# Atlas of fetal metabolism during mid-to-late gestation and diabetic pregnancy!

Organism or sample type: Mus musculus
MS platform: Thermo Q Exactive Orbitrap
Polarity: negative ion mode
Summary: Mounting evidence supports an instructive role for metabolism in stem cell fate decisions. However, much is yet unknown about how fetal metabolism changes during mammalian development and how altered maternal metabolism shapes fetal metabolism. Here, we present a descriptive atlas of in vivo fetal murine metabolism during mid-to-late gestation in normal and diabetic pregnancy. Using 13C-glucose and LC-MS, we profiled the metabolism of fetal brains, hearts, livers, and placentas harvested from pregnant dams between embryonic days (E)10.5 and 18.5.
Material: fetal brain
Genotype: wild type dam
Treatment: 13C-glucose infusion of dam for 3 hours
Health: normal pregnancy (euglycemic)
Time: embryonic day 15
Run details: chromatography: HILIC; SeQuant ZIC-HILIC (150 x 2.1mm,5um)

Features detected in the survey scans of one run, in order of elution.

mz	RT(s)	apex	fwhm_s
324.164	269	3.4e4	26
152.009	269	2.8e4	25
197.020	269	2.4e4	26
151.987	269	2.4e4	13
144.044	269	1.9e4	19
182.945	269	1.9e4	29
220.091	272	2.0e5	32
308.072	272	1.0e5	19
130.102	272	1.0e5	41
236.978	272	4.4e4	16
149.043	272	3.7e4	38
130.095	272	3.5e4	31
131.044	272	3.1e4	28
142.085	272	3.1e4	47
202.015	272	2.2e4	35
159.028	272	1.8e4	36
201.111	272	1.8e4	35
551.203	272	1.5e4	13
146.964	275	1.2e5	13
281.097	275	9.7e4	22
280.077	275	7.6e4	16
411.125	275	6.2e4	35
273.075	275	4.4e4	19
142.994	275	3.5e4	41
150.015	275	3.0e4	22
235.952	275	2.9e4	13
286.089	275	2.5e4	35
267.082	275	2.4e4	13
444.196	275	2.2e4	25
250.143	275	2.0e4	146
467.222	275	1.7e4	16
350.096	275	1.5e4	25
264.107	278	2.0e5	35
176.055	278	1.6e5	35
270.100	278	1.2e5	29
236.003	278	1.1e5	35
348.089	278	8.0e4	35
131.083	278	4.6e4	38
152.020	278	4.1e4	32
136.006	278	3.7e4	31
300.118	278	2.8e4	19
179.065	278	2.6e4	25
339.121	278	2.1e4	29
205.089	278	2.1e4	60
447.207	278	2.1e4	25
253.030	278	2.0e4	19
301.999	278	1.9e4	29
104.016	278	1.9e4	16
182.048	278	1.8e4	16
130.081	281	9.4e4	28
130.100	281	7.4e4	22
156.011	281	5.3e4	31
130.106	281	4.4e4	25
220.117	281	4.3e4	31
130.066	281	4.1e4	22
386.118	281	2.5e4	28
250.067	281	2.5e4	16
164.033	281	1.3e4	25
130.069	284	1.2e5	32
253.048	284	9.7e4	28
144.974	284	8.1e4	51
182.935	284	7.2e4	115
130.104	284	6.4e4	19
170.100	284	5.7e4	80
280.084	284	5.5e4	35
184.096	284	4.3e4	31
189.086	284	4.3e4	25
394.127	284	2.5e4	12
139.050	284	2.0e4	13
132.866	284	1.7e4	28
177.032	284	1.3e4	25
342.121	287	8.7e4	19
392.111	287	5.7e4	16
127.049	287	5.5e4	25
198.053	287	3.9e4	25
148.036	287	3.7e4	19
233.020	287	2.6e4	16
418.180	287	2.3e4	60
215.102	287	2.2e4	28
95.023	287	2.0e4	28
244.117	287	1.9e4	79
209.040	287	1.8e4	16
94.991	287	1.5e4	25
188.035	291	9.3e4	22
244.030	291	6.3e4	19
319.075	291	6.1e4	19
390.132	291	5.2e4	35
118.049	291	5.1e4	57
146.050	291	4.9e4	19
148.022	291	4.9e4	12
100.039	291	4.7e4	25
146.062	291	4.6e4	31
232.024	291	4.0e4	19
148.060	291	3.8e4	25
165.075	291	3.1e4	25
359.130	291	2.8e4	19
231.022	291	2.7e4	19
148.090	291	2.7e4	19
317.077	291	2.7e4	16
265.121	291	2.7e4	16
157.015	291	2.0e4	19
296.072	291	2.0e4	19
143.044	291	1.8e4	28
325.112	291	1.7e4	19
388.134	291	1.6e4	22
154.060	291	1.6e4	38
138.986	291	1.6e4	34
223.107	291	1.5e4	44
269.211	291	1.5e4	117
201.086	291	1.5e4	19
166.109	291	1.2e4	28
74.023	294	1.7e5	22
322.007	294	6.1e4	22
390.113	294	5.9e4	22
104.034	294	5.8e4	25
293.097	294	4.7e4	22
139.013	294	4.4e4	25
283.132	294	4.1e4	25
168.026	294	4.0e4	25
148.062	294	4.0e4	19
140.984	294	3.6e4	88
357.132	294	3.3e4	25
220.027	294	3.1e4	19
182.011	294	3.1e4	22
337.087	294	3.0e4	28
322.058	294	2.2e4	25
272.017	294	2.1e4	25
211.107	294	2.1e4	57
84.044	294	2.0e4	19
134.080	294	2.0e4	25
193.035	294	1.9e4	47
297.093	294	1.6e4	12
234.097	294	1.6e4	19
185.055	294	1.5e4	31
182.955	297	6.8e4	140
406.196	297	4.8e4	22
209.022	297	4.6e4	19
210.042	297	3.8e4	34
320.009	297	3.6e4	22
82.028	297	3.4e4	31
126.903	297	3.4e4	19
134.026	297	2.9e4	16
148.023	297	2.6e4	13
216.097	297	2.3e4	57
342.141	297	2.1e4	13
166.045	297	2.1e4	31
145.060	297	2.0e4	38
168.040	297	2.0e4	19
137.023	297	1.9e4	63
320.160	300	1.7e5	22
176.000	300	1.1e5	22
146.026	300	4.1e4	16
404.165	300	3.8e4	44
436.150	300	2.9e4	28
524.248	300	2.5e4	12
170.081	300	2.1e4	123
372.115	300	1.9e4	12
183.101	300	1.5e4	60
214.069	300	1.0e4	25
414.168	303	1.8e5	25
182.055	303	6.7e4	22
429.151	303	6.1e4	22
336.077	303	4.8e4	19
171.039	303	4.5e4	50
265.056	303	4.1e4	31
116.049	303	3.8e4	22
320.060	303	3.8e4	31
241.037	303	3.7e4	28
407.170	303	3.5e4	16
299.006	303	3.4e4	16
182.973	303	2.8e4	164
206.076	303	2.7e4	22
185.020	303	2.6e4	22
298.955	303	2.5e4	25
351.061	303	2.4e4	12
219.097	303	1.8e4	22
182.899	303	1.7e4	22
142.064	303	1.7e4	22
177.039	303	1.6e4	25
94.991	303	1.5e4	22
155.044	306	1.4e5	22
225.054	306	8.5e4	47
122.974	306	6.8e4	82
182.937	306	5.6e4	25
180.032	306	5.5e4	19
340.128	306	2.9e4	16
125.989	306	2.6e4	19
203.050	306	2.6e4	19
392.125	306	2.5e4	41
158.044	306	2.5e4	34
230.102	306	2.5e4	28
346.089	306	2.1e4	12
297.151	306	1.7e4	95
141.065	306	1.6e4	16
172.096	306	1.5e4	47
110.059	306	9.8e3	19
259.128	309	1.2e5	31
154.049	309	8.9e4	28
338.071	309	8.2e4	19
425.107	309	7.0e4	22
